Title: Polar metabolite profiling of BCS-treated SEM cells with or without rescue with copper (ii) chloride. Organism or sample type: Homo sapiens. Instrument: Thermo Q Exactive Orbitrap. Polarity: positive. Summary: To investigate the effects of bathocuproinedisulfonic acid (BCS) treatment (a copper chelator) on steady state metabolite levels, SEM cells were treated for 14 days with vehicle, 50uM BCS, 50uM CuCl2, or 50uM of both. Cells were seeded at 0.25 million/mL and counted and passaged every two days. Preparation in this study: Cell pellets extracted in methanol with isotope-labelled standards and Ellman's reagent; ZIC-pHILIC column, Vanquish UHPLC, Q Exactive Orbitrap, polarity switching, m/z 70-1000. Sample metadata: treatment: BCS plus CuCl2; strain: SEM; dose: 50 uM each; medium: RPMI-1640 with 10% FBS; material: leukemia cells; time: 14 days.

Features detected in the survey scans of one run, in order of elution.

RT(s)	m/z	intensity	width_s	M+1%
839	136.100	2.4e5	18	-
839	90.094	2.0e5	18	-
839	621.439	1.7e5	41	-
839	621.189	1.3e5	30	-
841	177.109	1.6e5	17	-
841	779.694	8.9e4	38	-
841	155.120	6.8e4	9	-
842	714.555	2.0e5	35	65
842	199.091	1.6e5	17	-
844	709.929	3.0e5	128	-
844	110.071	2.1e5	116	-
844	779.512	1.6e5	8	-
844	186.124	9.0e4	70	-
845	779.421	9.9e4	18	-
845	155.118	6.4e4	143	-
847	714.805	1.9e5	27	-
848	714.722	1.9e5	30	-
851	714.638	2.4e5	27	-
851	623.314	7.8e4	6	-
853	828.253	1.3e5	99	-
853	710.502	9.6e4	43	-
853	779.786	7.7e4	21	-
853	171.102	6.2e4	71	-
856	618.194	1.5e5	12	-
856	278.903	6.5e4	24	-
857	396.914	1.1e5	23	-
859	618.320	6.2e4	15	-
860	175.111	3.6e5	9	-
862	70.065	2.2e5	9	-
862	712.072	9.5e4	29	-
862	711.930	8.1e4	6	-
862	159.157	7.0e4	259	-
862	382.875	6.7e4	30	-
863	185.118	1.8e5	8	-
863	712.215	1.4e5	39	-
863	125.038	6.9e4	291	-
865	710.216	2.4e5	58	-
865	828.085	1.4e5	74	80
865	159.096	6.7e4	20	-
865	222.112	6.5e4	33	-
865	73.064	6.3e4	24	-
866	175.105	1.4e5	15	-
866	177.119	9.1e4	24	-
866	175.134	8.5e4	20	-
868	175.127	6.5e5	26	-
868	175.107	2.1e5	21	-
868	254.092	6.3e4	12	-
869	184.130	4.5e5	26	-
869	70.065	3.0e5	14	-
869	175.129	2.8e5	21	-
869	185.135	1.8e5	21	-
869	185.139	9.9e4	14	-
869	391.051	7.0e4	26	-
871	130.098	7.5e5	24	-
871	219.083	3.3e5	20	-
871	185.119	3.0e5	24	-
871	138.105	2.8e5	24	-
871	715.056	1.1e5	8	-
871	235.057	8.7e4	18	-
871	213.075	8.1e4	21	-
871	181.122	8.0e4	491	-
871	179.064	7.8e4	186	-
872	197.101	8.4e5	21	8
872	207.109	3.5e5	18	-
872	253.096	1.8e5	21	-
872	386.206	1.2e5	18	-
872	827.919	1.1e5	32	-
872	830.751	1.1e5	17	-
872	371.211	7.6e4	12	-
872	206.194	6.2e4	23	-
874	116.071	3.0e5	30	-
874	167.104	2.6e5	26	-
874	229.091	1.2e5	21	-
874	179.091	1.2e5	18	-
874	122.084	9.1e4	24	-
874	176.250	7.6e4	21	-
874	195.138	6.8e4	202	-
874	173.998	6.3e4	14	-
876	218.186	2.8e5	98	-
876	157.108	1.3e5	27	-
876	75.075	1.2e5	23	-
876	238.115	1.2e5	23	-
876	766.847	1.2e5	12	-
876	710.502	9.8e4	14	-
876	193.159	7.6e4	429	-
877	185.120	2.0e5	23	-
877	175.131	1.3e5	29	-
877	191.128	1.1e5	507	-
877	428.035	9.0e4	18	-
877	710.646	8.5e4	12	-
879	138.091	2.2e5	510	-
879	828.586	8.9e4	18	-
879	252.997	8.0e4	400	-
880	202.180	3.7e5	597	-
880	367.092	1.4e5	69	-
880	621.690	1.0e5	14	-
880	712.358	1.0e5	42	-
880	263.104	8.6e4	26	-
886	136.105	7.3e4	254	-
891	244.932	6.5e4	213	-
